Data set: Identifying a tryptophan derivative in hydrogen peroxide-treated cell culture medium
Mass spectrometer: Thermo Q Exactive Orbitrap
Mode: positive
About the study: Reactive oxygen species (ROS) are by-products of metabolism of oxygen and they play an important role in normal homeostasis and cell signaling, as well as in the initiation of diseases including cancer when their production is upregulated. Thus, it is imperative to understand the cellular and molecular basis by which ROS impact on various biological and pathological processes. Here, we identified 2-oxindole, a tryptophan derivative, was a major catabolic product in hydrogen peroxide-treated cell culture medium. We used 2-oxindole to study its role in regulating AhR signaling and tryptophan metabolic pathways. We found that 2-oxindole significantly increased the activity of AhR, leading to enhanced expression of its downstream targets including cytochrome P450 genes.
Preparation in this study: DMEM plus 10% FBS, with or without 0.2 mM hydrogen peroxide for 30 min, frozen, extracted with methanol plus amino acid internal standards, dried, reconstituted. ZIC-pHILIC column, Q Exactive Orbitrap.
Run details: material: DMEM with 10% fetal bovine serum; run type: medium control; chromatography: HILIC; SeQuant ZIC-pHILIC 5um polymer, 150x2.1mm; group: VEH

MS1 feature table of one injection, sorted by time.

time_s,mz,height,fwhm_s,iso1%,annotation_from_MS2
211,174.112,1.0e6,22,-,C8H16NO3+
213,217.104,5.0e5,17,9,
214,195.122,9.8e7,21,9,
214,212.148,1.5e7,21,7,
214,117.102,1.2e6,13,4,
216,258.148,8.9e5,18,16,
217,195.073,9.7e5,10,10,
219,114.091,2.0e6,15,4,
221,145.097,1.9e6,16,3,C6H13N2O2+
221,143.118,1.8e6,14,4,
221,166.065,6.0e5,36,-,
222,162.058,1.3e6,40,5,C6H12NO2S+
225,195.074,5.0e5,6,-,
226,160.075,1.1e6,14,7,
227,181.026,1.2e6,15,4,C5H10O5P+
230,198.052,5.9e5,13,5,
231,235.117,5.7e5,28,9,
240,100.076,5.6e5,26,-,
243,151.096,2.4e7,26,7,
243,168.123,1.1e7,26,6,
243,89.060,1.8e6,29,-,
243,130.086,1.3e6,29,4,
251,298.096,1.6e6,28,10,
258,144.982,1.2e7,20,4,
258,233.914,2.1e6,12,4,
258,174.055,6.9e5,34,7,
264,159.112,8.7e5,21,4,
265,131.081,6.1e6,18,4,
265,88.076,2.1e6,18,3,
265,195.122,1.4e6,5,6,
265,98.072,8.9e5,5,-,
265,112.087,5.9e5,5,-,
266,89.071,2.8e6,16,2,
269,81.018,3.8e5,16,-,
270,146.060,6.4e5,15,7,
271,123.031,8.5e5,6,-,
272,79.022,9.1e6,16,2,
272,123.080,1.1e6,6,-,
272,124.052,4.8e5,17,7,
274,123.080,7.9e5,14,9,
276,123.055,8.4e7,17,7,
278,74.097,1.6e6,407,-,
278,73.077,4.0e5,5,-,
281,123.080,7.4e5,6,7,
282,92.037,6.0e5,482,-,
283,167.092,1.3e7,24,7,
283,123.031,7.0e5,8,-,
283,123.080,6.7e5,6,8,
283,97.040,4.2e5,13,4,
292,158.154,7.3e5,154,-,
292,98.072,4.4e5,5,-,
292,263.095,4.1e5,28,10,
294,148.042,7.8e5,28,-,
295,152.049,5.3e5,27,-,
298,126.066,1.1e6,19,3,
300,148.096,9.0e5,20,-,
304,130.086,8.5e5,20,-,
304,246.169,7.0e5,35,9,
313,202.180,3.0e6,31,10,C11H24NO2+
313,139.050,5.6e5,26,4,
313,121.040,4.2e5,23,4,
314,128.953,4.5e5,190,-,
317,134.081,9.9e5,19,3,
317,106.087,3.6e5,19,-,
340,232.154,1.4e6,29,-,
354,268.103,1.0e7,21,11,
359,138.034,2.0e6,22,-,
359,88.022,7.7e5,22,2,
359,91.026,4.7e5,22,-,
360,134.027,3.0e6,22,3,
360,261.224,4.0e5,33,16,
363,305.123,6.3e6,29,14,
367,220.117,1.3e7,27,9,
367,242.099,2.6e6,27,-,
372,150.112,2.4e6,13,4,
372,171.149,1.4e6,36,6,C9H19N2O+
373,138.127,9.7e5,29,7,
376,136.062,6.8e6,18,5,C5H6N5+
392,114.066,1.8e6,17,3,
396,185.110,4.2e5,17,6,
401,166.124,8.3e5,6,-,
401,166.046,4.7e5,6,7,
401,120.104,3.7e5,6,-,
406,166.051,4.3e5,19,12,
407,107.049,5.0e5,17,-,
407,210.049,4.8e5,22,10,
407,176.155,4.4e5,14,-,
409,166.086,1.3e8,17,10,
409,120.081,4.8e7,17,8,
409,128.101,7.4e5,15,-,
409,149.059,5.5e5,14,10,
409,188.068,4.7e5,17,10,
409,207.112,3.9e5,12,9,
409,331.128,3.8e5,17,19,
410,176.113,4.7e7,17,0,
410,129.104,1.4e7,17,-,
410,103.054,4.1e6,17,6,
410,175.110,3.4e6,17,-,
410,118.065,1.1e6,17,7,
410,131.049,5.8e5,15,8,
410,144.081,4.0e5,15,10,
411,166.047,1.3e6,14,10,
411,111.081,9.4e5,17,-,
411,120.057,6.1e5,14,9,
412,212.094,2.0e7,27,6,C7H18NO4S+
412,149.023,7.4e5,22,7,
414,171.112,1.4e6,249,-,C8H15N2O2+
414,176.070,4.0e5,10,-,
415,362.085,4.1e5,22,-,
419,119.072,9.1e5,20,-,
425,115.061,5.4e5,14,-,
433,139.098,1.9e6,15,4,
437,132.075,8.3e5,11,-,
438,86.083,3.7e5,10,-,
442,209.091,2.5e6,17,9,Kynurenine; C10H12N2O3 [M+H]+
442,132.074,1.5e6,12,7,
442,224.113,5.2e5,20,4,
442,134.106,4.4e5,17,8,
445,132.129,1.4e6,9,7,
445,138.116,1.0e6,17,-,
446,132.129,1.3e6,25,7,
447,132.075,9.7e5,6,-,
447,132.130,9.5e5,8,10,
449,126.077,8.0e5,14,3,
452,204.122,3.7e6,17,8,
453,135.066,8.4e6,18,-,
453,130.050,6.8e5,14,-,
454,120.084,5.7e5,13,-,
454,168.089,4.5e5,14,-,
455,167.092,1.6e7,17,1,
455,291.069,1.8e6,18,9,
455,88.058,1.7e6,16,-,
455,269.087,1.6e6,18,-,
455,132.130,5.4e5,5,-,
455,166.089,4.4e5,14,-,
457,137.046,4.3e6,18,-,
461,106.087,3.6e5,15,-,
462,132.074,1.5e6,5,7,
462,194.103,4.9e5,18,3,
466,132.102,1.3e8,17,7,
466,86.097,4.2e7,17,0,
466,87.100,2.5e6,17,2,
466,69.070,6.6e5,16,6,
466,133.099,5.9e5,14,9,
467,139.119,3.1e7,17,0,
467,92.111,1.2e7,17,0,
467,138.116,9.0e5,16,-,
468,118.086,7.8e6,16,3,
468,132.129,1.4e6,7,8,
468,86.111,5.3e5,12,7,
469,86.083,5.6e5,8,5,
471,132.074,1.4e6,16,6,
471,132.130,1.1e6,7,-,
471,86.112,4.4e5,14,-,
474,132.129,6.3e5,7,-,
475,148.060,6.5e5,16,-,
475,150.091,4.1e5,9,8,
475,132.075,3.8e5,9,-,
478,139.050,2.6e6,19,4,
478,83.061,1.1e6,202,-,
478,155.075,5.5e5,14,-,
478,102.055,4.2e5,16,-,
480,150.058,4.3e7,16,5,Methionine; C5H11NO2S [M+H]+
480,156.072,4.3e7,17,-,
480,133.032,8.7e6,16,4,
480,138.048,7.7e6,17,-,
480,104.053,2.3e6,16,2,
480,109.063,2.1e6,16,-,
480,158.068,2.0e6,16,-,
480,155.069,1.9e6,16,-,
482,156.106,3.7e5,9,-,
483,156.107,4.4e5,15,-,
483,150.091,4.3e5,13,-,
486,88.076,7.6e6,13,4,
486,205.097,7.5e6,18,9,
486,188.070,4.3e6,18,8,
486,227.078,4.8e5,17,10,
513,217.068,3.9e5,15,5,
513,128.953,3.9e5,32,-,
515,104.071,1.8e6,66,-,
519,127.050,5.8e5,21,-,
521,129.102,1.1e6,15,4,
524,72.081,1.2e7,5,-,
524,77.092,2.0e6,5,-,
528,118.063,1.0e6,9,5,
529,118.109,1.0e6,10,8,
531,118.086,9.1e7,14,6,
531,124.100,2.2e7,16,0,
531,72.081,2.0e7,12,0,
531,77.092,3.9e6,12,-,
531,73.085,9.2e5,12,-,
531,123.097,6.7e5,13,-,
533,166.072,6.5e5,16,7,
534,118.063,5.1e5,13,-,
535,113.035,5.7e5,21,3,
539,121.111,5.9e5,8,-,
542,117.068,9.4e5,17,9,
542,122.108,8.5e5,10,-,
542,122.059,8.4e5,9,-,
544,116.048,7.0e5,13,-,
